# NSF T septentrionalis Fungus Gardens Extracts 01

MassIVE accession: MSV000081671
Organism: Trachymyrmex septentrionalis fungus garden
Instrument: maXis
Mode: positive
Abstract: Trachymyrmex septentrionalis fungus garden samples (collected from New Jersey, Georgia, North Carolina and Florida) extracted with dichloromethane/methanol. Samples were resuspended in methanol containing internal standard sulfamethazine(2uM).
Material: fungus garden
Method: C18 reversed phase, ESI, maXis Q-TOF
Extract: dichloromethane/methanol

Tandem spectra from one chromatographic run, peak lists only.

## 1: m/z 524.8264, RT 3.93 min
peak_mz:
177.1136,221.1382,239.1439,283.1819,347.1702,390.0332,390.8927,392.9080,393.2077,396.9589,400.7096,432.1380,479.2543,491.2188,491.2599,498.0363,501.1781,509.8912
abundance:
18,100,31,19,18,16,16,21,18,17,19,22,22,15,21,16,16,16

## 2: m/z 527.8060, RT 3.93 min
peak_mz:
177.1150,205.1270,221.1376,243.1168,327.1902,329.1419,345.0959,349.1826,370.1449,393.2175,405.0294,463.2600,465.2088,479.2414,480.2362,507.2672,523.2684,525.2964
abundance:
100,33,67,31,32,31,38,42,33,33,33,42,32,35,39,39,82,50

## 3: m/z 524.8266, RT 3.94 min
peak_mz:
177.1131,221.1381,239.1472,263.1522,265.1666,267.1779,307.1443,309.1923,327.2025,342.9509,373.9048,395.4767,435.2230,474.1391,479.2409,481.2567,494.7497,523.2645
abundance:
100,88,30,25,65,32,25,59,28,27,26,31,31,24,37,27,39,31

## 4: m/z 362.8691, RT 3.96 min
peak_mz:
198.9566,218.1017,232.0865,233.0712,245.9787,251.0744,254.9027,257.9341,260.0855,277.0928,281.0932,284.1424,296.1960,309.1755,315.1621,321.1246,326.1329,347.1285
abundance:
46,50,50,100,53,67,46,57,53,87,42,57,59,51,44,54,55,52

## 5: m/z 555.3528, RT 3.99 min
peak_mz:
177.1122,199.1246,219.1231,221.1384,223.1486,239.1504,303.1432,371.2262,375.2005,388.8954,390.8916,391.1999,406.9052,408.9088,481.2589,523.2780,551.3032,553.3195
abundance:
80,76,73,100,26,32,31,25,29,49,36,27,39,37,45,31,31,25

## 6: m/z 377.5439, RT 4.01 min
peak_mz:
177.9922,189.0423,196.0859,207.0495,218.0979,240.1082,251.0878,266.1302,277.0922,293.9104,301.1209,314.1516,321.1184,322.1284,347.2050,356.1366,357.1392,365.1610
abundance:
25,28,41,24,36,100,25,26,34,28,32,26,45,33,25,26,25,54

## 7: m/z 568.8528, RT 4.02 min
peak_mz:
177.1118,196.1244,219.1173,221.1405,239.1458,283.1711,309.1919,327.1960,347.1659,371.2278,391.1941,407.1812,416.2475,435.2235,441.2644,479.2395,535.2803,546.2787
abundance:
100,20,19,92,21,29,35,20,29,19,44,20,22,31,19,19,23,28

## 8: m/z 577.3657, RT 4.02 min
peak_mz:
177.1135,188.1043,199.1260,221.1384,222.1414,239.1469,265.1642,283.1740,287.1466,435.2244,437.2427,459.2935,463.2460,465.2660,525.2793,551.2985,557.3007,569.3342
abundance:
68,17,15,100,15,18,47,18,23,18,21,18,28,14,25,18,19,14

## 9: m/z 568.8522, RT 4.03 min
peak_mz:
177.1133,198.1322,199.0901,199.1283,221.1389,283.1779,311.2050,315.2210,349.8842,372.2276,397.2372,419.2255,426.6689,463.2531,499.2193,520.7606,535.7952,567.2955
abundance:
100,20,21,42,82,17,17,19,18,17,23,24,21,27,18,17,21,39

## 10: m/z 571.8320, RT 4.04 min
peak_mz:
177.1107,188.1058,221.1409,265.1704,267.1777,283.1692,287.1476,288.1544,327.2021,331.1750,347.1663,349.1908,355.2747,374.0362,505.3183,525.2861,533.7403,551.2975
abundance:
100,16,39,17,21,18,21,16,28,24,27,21,19,16,16,17,19,26

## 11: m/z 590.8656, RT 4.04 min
peak_mz:
177.1102,199.0968,221.1341,241.1281,265.1683,283.1772,284.1424,309.2010,327.2043,331.1698,348.0976,384.0649,393.2031,436.2107,525.2824,557.2985,558.3129,588.2961
abundance:
100,33,55,36,84,49,32,37,68,47,31,32,32,34,42,50,37,40

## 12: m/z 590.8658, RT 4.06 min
peak_mz:
166.0919,176.0971,177.1120,199.1286,218.0983,219.1233,221.1364,238.1633,239.1480,265.1685,283.1752,287.1475,435.2189,523.2632,525.2830,557.8380,567.2912,569.3247
abundance:
25,24,100,29,27,62,58,28,67,44,32,38,25,32,30,33,34,25

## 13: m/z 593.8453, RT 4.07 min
peak_mz:
177.1124,188.1034,210.1150,221.1389,231.1110,243.1224,265.1618,283.1870,309.1898,327.2052,347.1668,355.9529,371.2342,408.8909,496.9099,525.2932,526.2928,533.5010
abundance:
92,35,29,100,27,27,37,29,85,70,31,26,29,30,29,32,26,33

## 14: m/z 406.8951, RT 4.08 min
peak_mz:
202.1083,211.0923,218.1006,240.1114,251.0843,306.1490,315.1552,321.1238,350.1728,365.1449,390.1404,394.2144
abundance:
56,52,53,85,69,100,59,50,61,52,50,59

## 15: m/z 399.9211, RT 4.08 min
peak_mz:
213.0646,225.0639,228.1034,239.0815,245.0082,248.1275,252.0864,253.0845,267.1390,292.0396,300.9808,306.1606,320.1155,326.9080,339.0542,350.1859,357.1286,379.9131
abundance:
69,86,100,77,77,69,97,78,63,58,57,70,88,63,57,81,53,69

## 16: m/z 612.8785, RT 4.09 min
peak_mz:
169.1142,175.0956,177.1124,199.1236,219.1293,221.1411,239.1471,245.1308,283.1731,310.1901,327.1980,346.1136,397.2426,508.2742,528.9155,536.1216,539.1589,579.3110
abundance:
20,26,100,42,35,72,19,18,41,19,58,16,19,17,16,17,17,26

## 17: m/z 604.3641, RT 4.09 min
peak_mz:
177.1094,188.1020,199.1246,203.1278,305.1338,344.9170,431.2075,442.1109,459.8706,479.2534,505.2142,570.3057,588.0641,595.3337,601.3244,601.8343,602.3320,602.8276
abundance:
93,21,39,22,22,21,37,23,20,24,24,24,25,21,100,47,100,27

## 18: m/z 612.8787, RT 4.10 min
peak_mz:
177.1113,219.1189,221.1347,239.1496,239.1685,243.0255,263.1552,265.1596,309.1949,324.1913,327.2004,359.1569,371.2166,389.9716,534.9155,546.2992,569.3105,594.3870
abundance:
96,28,100,60,45,30,33,36,35,29,31,31,58,28,30,37,64,30

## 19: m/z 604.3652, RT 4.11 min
peak_mz:
177.1144,188.1112,195.1291,199.0969,221.1383,237.1331,239.1516,306.0990,384.2580,417.0688,429.9821,435.2159,494.1523,520.3844,526.9726,531.8077,565.2001,601.3184
abundance:
100,50,53,70,90,49,64,51,62,54,48,53,50,57,63,61,45,85

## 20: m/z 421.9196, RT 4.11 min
peak_mz:
218.1033,221.1339,271.9908,375.1982,408.8825,420.2245
abundance:
99,100,60,99,60,54

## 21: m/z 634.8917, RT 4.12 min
peak_mz:
168.1058,177.1131,199.1318,219.1244,221.1376,247.1552,283.1775,309.2053,327.1961,331.1757,354.2137,371.2415,415.2530,545.8815,601.8290,606.3856,612.3074,619.6067
abundance:
23,67,34,18,100,18,28,21,33,25,19,24,18,19,29,21,30,21

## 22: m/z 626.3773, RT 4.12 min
peak_mz:
168.1151,177.1140,219.1247,221.1359,245.1127,285.1849,309.1957,328.2086,331.1660,337.0841,465.0626,508.5536,551.2979,570.3067,612.3383,623.3435,623.8398,624.3432
abundance:
33,50,24,27,45,24,34,26,24,24,26,26,26,33,30,100,72,54

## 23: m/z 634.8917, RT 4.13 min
peak_mz:
175.0935,177.1113,188.1035,219.1224,221.1382,223.1619,239.1534,263.1455,265.1635,283.1751,309.1933,310.1841,351.2019,353.2113,435.2086,501.1802,507.2747,611.3269
abundance:
27,100,18,35,69,26,18,19,36,28,72,22,17,23,18,17,24,29

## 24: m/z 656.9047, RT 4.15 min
peak_mz:
199.0950,199.1197,219.1281,221.1381,232.1346,265.1624,283.1733,309.1847,347.1789,347.2137,393.2077,397.2469,437.3901,479.2536,490.2034,590.4066,641.3585,655.3621
abundance:
21,21,20,100,20,37,35,17,22,17,19,19,18,17,17,20,20,18

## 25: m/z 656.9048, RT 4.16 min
peak_mz:
177.1110,185.0102,186.1256,188.1048,199.1008,199.1256,200.1302,221.1376,223.1149,265.1631,267.1729,309.1962,353.2129,397.2526,459.2693,503.3207,529.3232,611.3196
abundance:
100,15,16,18,18,31,15,58,16,25,19,24,26,18,18,18,20,15

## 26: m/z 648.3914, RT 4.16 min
peak_mz:
216.9178,219.1279,221.1404,228.1391,261.1293,297.1992,336.1705,395.2304,459.6822,480.1661,480.2561,496.0005,557.7922,611.3380,645.3487,645.8494,646.3450,646.8754
abundance:
23,20,23,23,20,27,21,21,20,26,22,22,24,26,100,23,26,21

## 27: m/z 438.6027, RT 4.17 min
peak_mz:
188.0987,233.0725,249.0984,272.0277,284.1359,316.1464,327.2011,349.1796,364.0653,392.6809,393.2014,394.2077,435.2138
abundance:
41,44,43,42,46,39,40,100,39,44,50,63,58

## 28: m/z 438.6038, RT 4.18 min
peak_mz:
177.1086,177.1443,182.1090,209.1340,216.0874,268.9839,278.1465,282.9654,316.9217,328.2164,337.0846,343.9594,368.1250,373.1973,393.2123,401.9788,417.2201
abundance:
100,67,65,60,62,57,66,54,60,56,59,61,77,71,60,57,59

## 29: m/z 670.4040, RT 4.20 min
peak_mz:
201.1101,221.1361,245.1126,265.1671,349.0054,350.1855,388.1227,470.2224,479.2417,500.0067,501.1886,502.9257,589.2775,596.3420,600.6293,639.3565,667.8685,668.3708
abundance:
44,100,48,65,40,45,44,48,61,41,46,45,50,50,49,42,50,43

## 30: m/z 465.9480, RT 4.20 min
peak_mz:
177.1141,262.1237,309.1950,437.2354
abundance:
100,48,45,64
